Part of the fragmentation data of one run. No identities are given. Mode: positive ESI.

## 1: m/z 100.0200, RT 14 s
ms2 <- data.frame(mz = c(58.9982, 59.9990, 77.0084, 78.0092, 82.0138, 83.0143, 95.0188),
  intensity = c(83, 4, 60, 4, 100, 4, 10))

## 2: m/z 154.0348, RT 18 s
ms2 <- data.frame(mz = c(56.9652, 81.0448, 100.0242, 110.0348, 110.0599, 112.0214, 113.0081, 113.0292, 118.0347, 119.0187, 122.0710, 123.0790, 128.0190, 130.0168, 131.0188, 132.0195, 133.0593, 136.0243, 136.9308, 144.0477, 149.0294, 154.0351),
  intensity = c(2, 4, 8, 3, 7, 4, 17, 4, 3, 5, 3, 11, 2, 2, 100, 6, 19, 3, 2, 5, 19, 29))

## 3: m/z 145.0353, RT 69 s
ms2 <- data.frame(mz = c(84.9598, 97.0075, 98.0963, 102.9704, 118.0650, 121.9664, 122.0192),
  intensity = c(36, 8, 2, 6, 4, 9, 100))

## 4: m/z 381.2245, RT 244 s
ms2 <- data.frame(mz = c(67.0544, 81.0701, 84.0805, 86.0964, 93.0700, 95.0851, 105.0699, 107.0853, 109.1012, 110.0707, 119.0856, 127.8483, 131.0858, 132.9077, 133.1007, 135.1169, 155.8828, 157.1007, 228.0486, 285.9947, 314.3359, 381.2248),
  intensity = c(2, 2, 2, 2, 1, 2, 1, 2, 3, 1, 2, 1, 2, 1, 2, 2, 2, 1, 3, 1, 2, 100))

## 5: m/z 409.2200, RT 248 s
ms2 <- data.frame(mz = c(63.8829, 70.0655, 81.0699, 84.0811, 93.0697, 95.0854, 96.0443, 107.0851, 109.1003, 116.0715, 121.1010, 133.1017, 145.1006, 148.0041, 159.1182, 161.1319, 173.1329, 187.8438, 349.2005, 390.0020, 390.2255, 391.2104, 396.3449, 409.2183),
  intensity = c(4, 7, 7, 8, 7, 7, 5, 8, 5, 5, 7, 7, 7, 4, 4, 6, 5, 5, 9, 5, 6, 8, 5, 100))

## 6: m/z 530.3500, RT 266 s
ms2 <- data.frame(mz = c(70.0651, 84.0806, 145.1009, 156.0766, 184.1324, 202.1443, 221.0901, 236.1492, 295.2311, 512.3444, 530.3528),
  intensity = c(8, 7, 6, 7, 7, 12, 7, 15, 6, 7, 100))

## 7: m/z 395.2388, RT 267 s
ms2 <- data.frame(mz = c(70.0654, 72.0807, 81.0700, 86.0968, 91.0546, 93.0697, 95.0854, 105.0701, 109.1009, 121.1012, 145.1009, 158.8406, 359.2696, 377.2816, 395.2419),
  intensity = c(6, 5, 6, 5, 5, 8, 5, 6, 6, 6, 4, 4, 5, 6, 100))

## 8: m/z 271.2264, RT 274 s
ms2 <- data.frame(mz = c(67.0543, 69.0702, 81.0702, 83.0855, 84.0809, 91.0541, 93.0698, 95.0856, 105.0697, 107.0854, 109.1013, 119.0859, 121.0640, 121.1018, 131.0858, 137.0598, 145.1017, 147.1165, 159.0804, 161.1317, 169.1019, 171.1168, 173.0966, 179.1073, 211.1484, 253.1951),
  intensity = c(28, 29, 41, 26, 31, 31, 41, 51, 31, 60, 47, 35, 31, 31, 29, 54, 55, 29, 95, 29, 34, 31, 30, 27, 44, 100))

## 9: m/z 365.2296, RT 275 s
ms2 <- data.frame(mz = c(69.0703, 84.0809, 93.0699, 95.0853, 109.1009, 119.0846, 131.0853, 145.1015, 147.1167, 159.1167, 173.1313, 303.1931, 347.1838, 347.2218, 365.2300),
  intensity = c(3, 4, 4, 4, 4, 2, 3, 4, 3, 5, 3, 5, 3, 4, 100))

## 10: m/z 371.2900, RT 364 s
ms2 <- data.frame(mz = c(60.0811, 67.0545, 69.0704, 81.0700, 85.0284, 93.0699, 95.0853, 105.0697, 107.0855, 109.1011, 115.0751, 119.0856, 121.1007, 133.1010, 135.1164, 145.1015, 147.1164, 149.0957, 149.1320, 151.1117, 159.1165, 161.1323, 163.1120, 163.1478, 175.1480, 187.1481, 189.1637, 201.1626, 203.1433, 215.1795, 229.1949, 235.1697, 243.2112, 261.1854, 289.2158, 371.2946),
  intensity = c(5, 4, 4, 25, 100, 11, 24, 13, 18, 11, 16, 15, 21, 14, 26, 6, 26, 5, 23, 6, 11, 33, 5, 14, 15, 5, 6, 7, 5, 6, 5, 5, 5, 6, 5, 83))

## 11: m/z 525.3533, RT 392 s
ms2 <- data.frame(mz = c(92.9423, 184.0736, 257.2715, 365.2347, 525.3537),
  intensity = c(8, 11, 9, 9, 100))

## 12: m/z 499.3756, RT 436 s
ms2 <- data.frame(mz = c(95.0856, 114.0625, 238.1733, 499.3793),
  intensity = c(7, 6, 8, 100))

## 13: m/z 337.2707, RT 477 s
ms2 <- data.frame(mz = c(51.3172, 54.4598, 73.4943, 74.3222, 78.6378, 79.8318, 81.0704, 95.0851, 337.2714),
  intensity = c(6, 6, 7, 7, 7, 7, 11, 11, 100))

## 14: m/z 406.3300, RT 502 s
ms2 <- data.frame(mz = c(81.0701, 95.0857, 107.0851, 119.0857, 121.1010, 133.1008, 149.1327, 157.1017, 159.1171, 164.0513, 187.1483, 192.0524, 201.1637, 203.1788, 205.1597, 215.1792, 354.8086, 360.3232, 361.3265, 406.3285),
  intensity = c(5, 4, 3, 2, 4, 3, 3, 2, 2, 2, 3, 2, 13, 3, 2, 4, 2, 96, 12, 100))

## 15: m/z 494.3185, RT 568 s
ms2 <- data.frame(mz = c(57.0703, 88.0281, 178.0023, 253.0418, 309.1039, 365.1673, 366.1727, 421.2322, 489.5412),
  intensity = c(21, 5, 5, 68, 53, 100, 9, 24, 6))

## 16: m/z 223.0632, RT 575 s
ms2 <- data.frame(mz = c(50.8032, 62.9645, 82.6242, 91.0565, 99.7586, 116.2099, 124.3601, 223.0634),
  intensity = c(22, 17, 21, 22, 24, 26, 23, 100))

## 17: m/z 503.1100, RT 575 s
ms2 <- data.frame(mz = c(73.0472, 81.9368, 87.8780, 91.0574, 149.0445, 160.1638, 167.0552, 168.8891, 239.0950, 281.0510, 283.0307, 299.0609, 299.0930, 300.0618, 344.9767, 359.0289, 430.2556),
  intensity = c(12, 2, 2, 26, 24, 2, 39, 3, 13, 12, 4, 100, 4, 10, 17, 6, 3))

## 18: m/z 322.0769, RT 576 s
ms2 <- data.frame(mz = c(266.9988, 281.0493, 283.0294, 299.0608, 300.0612),
  intensity = c(3, 11, 12, 100, 9))

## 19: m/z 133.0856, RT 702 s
ms2 <- data.frame(mz = c(56.0217, 58.0751, 64.9278, 89.0020, 89.0596, 90.0006, 98.0071, 99.9666, 117.1102),
  intensity = c(5, 4, 6, 40, 100, 8, 10, 5, 5))

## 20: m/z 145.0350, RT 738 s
ms2 <- data.frame(mz = c(62.9294, 84.9597, 97.0075, 102.9703, 103.9554, 104.0085, 121.9660, 122.0191),
  intensity = c(6, 22, 8, 3, 2, 3, 30, 100))

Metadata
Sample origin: Mus musculus
MS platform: Q Exactive
Run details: sleep: sleep deprivation; latitude and longitude as deposited: 42.06 N, 87.67 W; strain: C57BL/6N; method: C18 reverse phase, positive mode, Q Exactive; extract: methanol-water (1:1); time: necropsy; treatment: MV; material: stool
Title: ONR Primary - Stool
Repository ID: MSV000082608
